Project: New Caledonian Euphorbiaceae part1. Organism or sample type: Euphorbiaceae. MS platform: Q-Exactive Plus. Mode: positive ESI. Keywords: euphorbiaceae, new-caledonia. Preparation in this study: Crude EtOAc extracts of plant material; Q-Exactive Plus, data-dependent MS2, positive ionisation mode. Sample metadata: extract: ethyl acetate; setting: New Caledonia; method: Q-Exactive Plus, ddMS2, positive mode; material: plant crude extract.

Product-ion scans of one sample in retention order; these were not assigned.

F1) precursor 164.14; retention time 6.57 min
BIG PEAKS [>33%]: 113.964 164.143 | MID-SIZE PEAKS [8-33%]: 72.938 131.974 | SMALL PEAKS [<8%]: 90.948

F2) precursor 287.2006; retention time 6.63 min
BIG PEAKS [>33%]: 93.070 105.070 107.086 121.101 145.101 149.132 151.075 159.117 187.148 197.132 215.143 241.159 259.169 287.200 | MID-SIZE PEAKS [8-33%]: 63.973 81.070 95.086 119.086 131.086 157.101 183.117 235.895

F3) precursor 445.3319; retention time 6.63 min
BIG PEAKS [>33%]: 95.086 109.101 165.164 193.159 | MID-SIZE PEAKS [8-33%]: 81.070 107.086 121.101 123.117 133.101 147.117 149.132 151.148 161.132 173.133 175.148 177.127 191.143 203.143 219.138 343.299 385.310 445.334

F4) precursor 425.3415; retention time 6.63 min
BIG PEAKS [>33%]: 81.070 89.060 95.086 107.086 109.101 121.101 123.117 137.132 | MID-SIZE PEAKS [8-33%]: 69.071 83.086 93.070 119.086 133.086 133.101 135.117 147.117 149.132 159.117 161.132 189.164 199.148 201.164

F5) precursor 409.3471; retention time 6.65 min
BIG PEAKS [>33%]: 95.086 109.101 133.101 147.117 189.164 | MID-SIZE PEAKS [8-33%]: 69.071 81.070 93.070 105.070 107.086 119.086 121.101 135.117 145.101 149.133 161.133 173.096 175.148 177.164 187.112 187.148 203.180

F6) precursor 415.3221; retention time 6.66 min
BIG PEAKS [>33%]: 81.070 93.070 95.086 107.086 109.102 119.086 121.101 133.101 135.117 145.101 147.117 149.133 159.117 161.133 163.112 163.148 173.133 177.128 187.148 191.143 205.159 397.311

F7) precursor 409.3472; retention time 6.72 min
BIG PEAKS [>33%]: 81.070 95.086 107.086 109.101 119.086 121.101 133.101 135.117 147.117 149.133 163.148 187.148 189.164 203.179 215.179 241.195 255.210 409.347 | MID-SIZE PEAKS [8-33%]: 93.070 175.148 229.195 269.226

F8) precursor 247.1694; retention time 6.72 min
BIG PEAKS [>33%]: 119.086 133.101 159.117 177.091 201.164 | MID-SIZE PEAKS [8-33%]: 55.055 81.070 93.070 95.086 105.070 107.086 121.101 131.086 145.101 147.117 163.075 173.132 202.167 229.159 | SMALL PEAKS [<8%]: 109.102 161.133 191.107

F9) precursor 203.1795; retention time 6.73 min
BIG PEAKS [>33%]: 95.086 119.086 133.101 147.117 161.132 203.179 | MID-SIZE PEAKS [8-33%]: 57.071 69.070 81.070 105.070 107.086 109.101 121.101 175.148 | SMALL PEAKS [<8%]: 55.055 83.086 84.960 93.070 123.117 145.101 148.120 160.123

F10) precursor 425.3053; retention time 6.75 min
BIG PEAKS [>33%]: 69.071 81.070 83.086 95.086 107.086 109.101 121.101 123.117 135.117 | MID-SIZE PEAKS [8-33%]: 57.071 93.070 119.086 133.101 137.133 145.101 147.117 149.132 161.133 163.148 189.164 191.180 203.180

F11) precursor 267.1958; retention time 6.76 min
BIG PEAKS [>33%]: 55.055 57.071 67.055 69.071 81.070 83.086 87.008 95.086 97.102 109.102 | MID-SIZE PEAKS [8-33%]: 68.998 71.086 79.055 93.070 95.050 105.070 107.086 109.065 119.086 123.045 123.081 133.101

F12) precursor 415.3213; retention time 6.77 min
BIG PEAKS [>33%]: 415.321 | MID-SIZE PEAKS [8-33%]: 95.086 107.086 109.102 121.102 175.149 203.143 341.248 367.300 385.311 397.311 | SMALL PEAKS [<8%]: 81.070 85.065 123.117 135.117 147.117 149.132 159.117 163.148 165.054 177.128 349.288

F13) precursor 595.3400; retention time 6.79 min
BIG PEAKS [>33%]: 495.242 511.273 529.284 531.299 | MID-SIZE PEAKS [8-33%]: 480.218 496.248 512.275 530.286 532.302 | SMALL PEAKS [<8%]: 494.235 513.254 513.289

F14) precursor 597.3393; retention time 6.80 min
BIG PEAKS [>33%]: 497.240 512.277 513.269 530.287 531.280 533.296 | MID-SIZE PEAKS [8-33%]: 481.221 482.215 496.242 498.244 514.271 532.296 | SMALL PEAKS [<8%]: 483.217 495.236 511.267 515.247 515.282 529.285 534.298

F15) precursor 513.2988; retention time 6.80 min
BIG PEAKS [>33%]: 513.298 | MID-SIZE PEAKS [8-33%]: 293.115 294.123 497.240 | SMALL PEAKS [<8%]: 57.071 89.060 95.086 133.086 243.173 250.133 255.054 279.099 295.129 463.317 464.167 481.217 482.214 483.216 495.233 496.240 498.245

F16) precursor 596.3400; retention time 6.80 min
BIG PEAKS [>33%]: 495.241 496.247 511.273 512.276 513.269 529.284 530.287 531.293 | MID-SIZE PEAKS [8-33%]: 480.218 481.220 482.216 494.236 497.246 532.303 533.297 | SMALL PEAKS [<8%]: 498.248 514.289

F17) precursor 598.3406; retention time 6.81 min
BIG PEAKS [>33%]: 497.238 498.242 513.269 514.271 531.280 532.283 533.293 | MID-SIZE PEAKS [8-33%]: 482.214 483.217 499.247 515.269 534.298 535.295 | SMALL PEAKS [<8%]: 305.085 484.214 496.232 516.281

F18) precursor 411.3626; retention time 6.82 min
BIG PEAKS [>33%]: 81.071 95.086 107.086 109.102 121.102 123.117 133.102 135.117 147.117 149.133 161.133 163.149 177.164 189.164 203.180 229.196 | MID-SIZE PEAKS [8-33%]: 69.071 93.071 119.086 175.149 187.149 215.180

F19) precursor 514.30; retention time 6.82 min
BIG PEAKS [>33%]: 514.302 | MID-SIZE PEAKS [8-33%]: 293.116 294.122 295.128 497.235 498.241 499.246 | SMALL PEAKS [<8%]: 95.086 133.101 189.164 233.245 266.976 343.097 420.257 472.897 482.216 483.214

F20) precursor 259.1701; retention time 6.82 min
BIG PEAKS [>33%]: 213.164 | MID-SIZE PEAKS [8-33%]: 143.086 145.102 157.102 171.117 214.168 259.170 | SMALL PEAKS [<8%]: 107.086 119.086 131.086 177.092 185.133 231.175

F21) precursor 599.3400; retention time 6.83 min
BIG PEAKS [>33%]: 498.241 499.243 514.274 515.271 532.285 533.282 534.297 535.296 | MID-SIZE PEAKS [8-33%]: 265.159 482.214 483.219 484.214 497.237 500.244 513.270 516.264 531.285 | SMALL PEAKS [<8%]: 517.251

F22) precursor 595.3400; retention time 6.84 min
BIG PEAKS [>33%]: 495.242 511.273 529.284 531.300 | MID-SIZE PEAKS [8-33%]: 63.978 480.217 496.248 512.276 530.287 | SMALL PEAKS [<8%]: 481.223 494.231 497.251 513.254 513.283 532.307

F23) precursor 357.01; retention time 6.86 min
BIG PEAKS [>33%]: 341.987 357.011 | SMALL PEAKS [<8%]: 340.993 342.991

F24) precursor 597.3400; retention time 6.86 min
BIG PEAKS [>33%]: 497.237 513.267 530.286 531.279 533.294 | MID-SIZE PEAKS [8-33%]: 481.219 482.212 495.233 496.241 498.242 512.275 514.274 529.278 532.294 | SMALL PEAKS [<8%]: 483.216 511.263 515.248 515.280 534.296

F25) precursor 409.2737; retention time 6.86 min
BIG PEAKS [>33%]: 173.096 183.080 201.091 | MID-SIZE PEAKS [8-33%]: 81.070 95.086 109.101 125.096 131.049 213.091 227.143 255.138 273.148 287.164 409.273 | SMALL PEAKS [<8%]: 67.055 69.071 71.050 123.117 143.085 145.101 157.101 202.094

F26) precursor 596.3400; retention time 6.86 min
BIG PEAKS [>33%]: 495.239 496.245 511.271 512.276 513.268 529.282 530.285 531.291 | MID-SIZE PEAKS [8-33%]: 480.217 481.218 494.231 497.244 532.301 533.293 | SMALL PEAKS [<8%]: 482.214 498.243

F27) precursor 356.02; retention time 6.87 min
BIG PEAKS [>33%]: 339.990 341.987 356.017 | MID-SIZE PEAKS [8-33%]: 340.994

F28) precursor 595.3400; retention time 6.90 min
BIG PEAKS [>33%]: 495.240 511.272 529.283 531.299 | MID-SIZE PEAKS [8-33%]: 480.217 496.247 512.275 530.287 | SMALL PEAKS [<8%]: 494.233 513.251 513.284 532.300 571.329

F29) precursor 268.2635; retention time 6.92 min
BIG PEAKS [>33%]: 55.055 57.071 69.071 71.086 81.070 83.086 95.086 97.102 135.117 | MID-SIZE PEAKS [8-33%]: 67.055 85.102 93.071 97.065 100.076 107.086 109.102 111.081 111.117 114.092 121.101 149.133 268.264

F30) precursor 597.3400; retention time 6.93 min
BIG PEAKS [>33%]: 497.239 513.268 530.286 531.279 533.294 | MID-SIZE PEAKS [8-33%]: 64.019 481.219 482.215 496.241 498.245 512.275 514.265 532.294 | SMALL PEAKS [<8%]: 89.060 495.233 511.271 515.270 517.369 529.282 534.297
